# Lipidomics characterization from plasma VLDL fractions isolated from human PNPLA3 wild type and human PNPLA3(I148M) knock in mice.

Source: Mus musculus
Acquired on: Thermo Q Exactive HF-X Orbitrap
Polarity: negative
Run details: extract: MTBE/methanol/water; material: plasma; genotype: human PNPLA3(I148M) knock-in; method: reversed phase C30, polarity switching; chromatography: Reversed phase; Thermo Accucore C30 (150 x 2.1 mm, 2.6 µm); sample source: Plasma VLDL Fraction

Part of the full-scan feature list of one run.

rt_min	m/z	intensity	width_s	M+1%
0.09	265.072	4.6e4	4	-
0.13	396.892	4.5e4	11	-
0.19	207.837	1.5e5	6	-
0.19	217.865	1.4e5	6	-
0.19	209.926	6.8e4	9	-
0.19	250.981	6.7e4	43	-
0.21	249.014	6.2e4	6	-
0.22	248.950	1.4e5	17	-
0.25	550.880	4.8e4	12	-
0.29	224.803	4.6e4	17	-
0.29	424.889	4.5e4	8	-
0.30	262.990	5.4e4	12	-
0.32	224.928	8.0e4	21	-
0.32	312.043	5.5e4	51	-
0.35	248.945	1.9e5	15	-
0.35	248.937	9.2e4	10	-
0.38	249.010	9.1e4	7	-
0.38	281.084	5.9e4	20	-
0.38	229.051	5.0e4	24	-
0.44	358.107	1.0e5	56	-
0.45	204.956	5.2e4	51	-
0.48	248.730	6.5e4	16	-
0.48	346.860	4.7e4	30	-
0.50	620.864	7.9e4	28	-
0.51	384.936	4.7e4	22	-
0.54	534.932	4.6e4	13	-
0.56	458.895	5.2e4	24	-
0.57	249.117	5.8e4	51	-
0.57	568.893	5.0e4	32	-
0.57	346.884	4.6e4	12	-
0.59	253.082	4.6e4	8	-
0.60	272.899	7.4e4	30	-
0.63	239.903	5.8e4	8	-
0.65	343.995	5.3e4	15	-
0.68	248.730	7.9e4	22	-
0.68	249.214	6.1e4	20	-
0.68	250.160	6.1e4	10	-
0.68	249.120	5.9e4	17	-
0.68	247.795	5.0e4	8	-
0.68	235.917	4.5e4	7	-
0.71	339.904	8.3e4	42	-
0.71	248.828	6.9e4	23	-
0.72	281.084	5.3e4	15	-
0.72	331.973	5.2e4	20	-
0.74	262.990	5.8e4	17	-
0.74	304.914	4.7e4	30	-
0.77	248.945	2.0e5	36	-
0.77	222.898	6.3e4	45	-
0.80	347.876	4.5e4	41	-
0.81	229.050	5.6e4	7	-
0.83	212.882	1.3e5	30	-
0.83	236.930	9.5e4	10	-
0.83	225.897	9.5e4	4	-
0.83	348.858	8.2e4	13	-
0.83	378.933	7.9e4	33	-
0.83	247.105	4.9e4	36	-
0.84	265.072	6.6e4	33	-
0.84	446.907	6.5e4	10	-
0.86	568.893	4.7e4	6	-
0.89	562.874	1.5e5	29	-
0.89	570.890	1.1e5	46	-
0.89	369.878	8.0e4	28	-
0.89	466.945	5.0e4	52	-
0.89	500.907	4.5e4	11	-
0.90	337.906	1.7e5	38	-
0.90	371.876	5.8e4	9	-
0.90	458.895	4.9e4	11	-
0.90	349.873	4.8e4	6	-
0.92	608.846	7.2e4	56	-
0.92	622.861	6.1e4	53	-
0.92	456.898	5.1e4	17	-
0.93	314.909	2.0e5	32	-
0.93	210.884	1.5e5	42	-
0.98	249.006	1.9e5	38	-
0.99	224.922	9.1e4	23	-
0.99	227.894	7.1e4	13	-
0.99	301.525	5.9e4	19	-
1.01	296.890	2.0e5	4	-
1.01	226.994	1.7e5	7	-
1.01	268.801	1.7e5	4	-
1.01	298.888	1.4e5	4	-
1.01	286.862	1.4e5	3	-
1.01	228.903	1.4e5	4	-
1.01	240.929	1.3e5	4	-
1.01	218.965	1.3e5	6	-
1.01	364.878	1.2e5	6	-
1.01	288.859	1.2e5	5	-
1.01	270.798	1.2e5	4	-
1.01	212.911	8.9e4	6	-
1.01	250.160	6.5e4	14	-
1.02	225.897	2.0e5	7	-
1.02	269.844	1.6e5	4	-
1.02	248.949	1.5e5	41	-
1.02	349.945	1.5e5	5	-
1.02	224.918	1.4e5	20	-
1.02	309.895	1.3e5	4	-
1.02	374.907	1.3e5	5	-
1.02	213.873	1.3e5	5	-
1.02	320.903	1.1e5	4	-
1.02	460.893	4.9e4	16	-
1.03	492.874	1.4e5	15	-
1.03	458.913	1.1e5	14	-
1.03	544.845	8.4e4	13	-
1.03	225.017	7.1e4	4	-
1.03	432.865	6.7e4	4	-
1.03	490.878	5.6e4	15	-
1.05	496.868	1.4e5	16	-
1.05	384.936	9.7e4	19	-
1.05	462.908	8.7e4	12	-
1.05	474.927	7.9e4	12	-
1.08	298.943	1.9e5	10	-
1.08	241.144	1.8e5	13	-
1.08	530.829	9.8e4	15	-
1.10	494.872	1.8e5	15	-
1.10	244.908	1.8e5	14	-
1.10	246.906	1.7e5	13	-
1.10	508.888	1.1e5	15	-
1.11	298.130	6.2e4	8	-
1.11	259.097	5.2e4	8	-
1.13	249.003	1.6e5	7	-
1.13	510.883	1.5e5	16	-
1.13	460.910	1.3e5	14	-
1.13	284.114	1.0e5	8	-
1.13	248.829	7.0e4	90	-
1.13	456.898	6.6e4	20	-
1.13	289.088	4.7e4	4	-
1.13	514.921	4.5e4	52	-
1.13	492.822	4.5e4	10	-
1.14	528.832	1.2e5	14	-
1.14	333.114	1.1e5	13	-
1.14	542.849	1.0e5	15	-
1.14	228.160	9.9e4	7	-
1.14	251.096	8.4e4	7	-
1.14	552.942	6.9e4	16	-
1.14	239.067	6.5e4	15	-
1.14	546.843	5.0e4	11	-
1.16	329.108	1.3e5	6	-
1.16	526.836	8.8e4	15	-
1.16	498.866	7.5e4	14	-
1.16	532.827	7.3e4	7	-
1.16	257.140	6.9e4	10	-
1.16	227.093	6.5e4	10	-
1.16	512.881	6.5e4	14	-
1.16	257.082	5.4e4	10	-
1.16	221.843	4.9e4	16	-
1.16	207.843	4.6e4	9	-
1.17	351.124	1.2e5	8	-
1.17	517.202	1.0e5	14	48
1.17	472.933	7.7e4	23	-
1.17	249.120	6.3e4	42	-
1.17	261.120	6.1e4	29	-
1.17	269.140	5.7e4	13	-
1.17	335.129	5.7e4	12	-
1.17	490.858	5.0e4	9	-
1.17	343.087	4.9e4	15	-
1.17	492.856	4.8e4	12	-
1.17	522.910	4.6e4	6	-
1.19	361.915	1.6e5	10	-
1.19	383.110	7.3e4	11	-
1.19	229.087	6.9e4	9	-
1.19	369.947	6.8e4	7	-
1.19	208.049	6.3e4	13	-
1.19	844.948	5.7e4	19	-
1.19	255.066	5.4e4	8	-
1.19	363.912	5.2e4	9	-
1.20	359.919	1.5e5	9	-
1.22	271.155	5.1e4	9	-
1.22	238.073	4.5e4	8	-
1.23	261.135	6.6e4	5	-
1.23	623.244	5.6e4	7	-
1.23	237.076	5.5e4	21	-
1.25	213.056	1.4e5	10	-
1.25	221.082	7.8e4	10	-
1.25	258.135	7.4e4	5	-
1.25	448.138	6.7e4	8	-
1.25	250.980	6.0e4	51	-
1.25	419.112	4.7e4	10	-
1.25	480.961	4.6e4	14	-
1.26	248.945	1.8e5	12	-
1.29	283.856	1.9e5	4	-
1.29	201.113	1.7e5	9	-
1.29	285.853	1.2e5	7	-
1.29	322.971	1.1e5	9	-
1.29	295.155	9.7e4	15	-
1.29	277.822	6.1e4	5	-
1.29	523.102	5.2e4	7	-
1.29	226.801	5.1e4	18	-
1.31	253.145	1.6e5	12	-
1.31	209.154	9.9e4	12	-
1.31	224.803	8.4e4	58	-
1.31	346.884	5.8e4	9	-
1.31	275.879	4.5e4	13	-
1.32	538.973	1.5e5	11	-
1.32	229.144	6.6e4	13	-
1.32	534.931	4.7e4	14	-
1.34	324.969	7.7e4	10	-
1.34	229.051	5.7e4	20	-
1.34	215.128	5.6e4	14	-
1.34	235.919	5.6e4	23	-
1.34	267.068	4.6e4	8	-
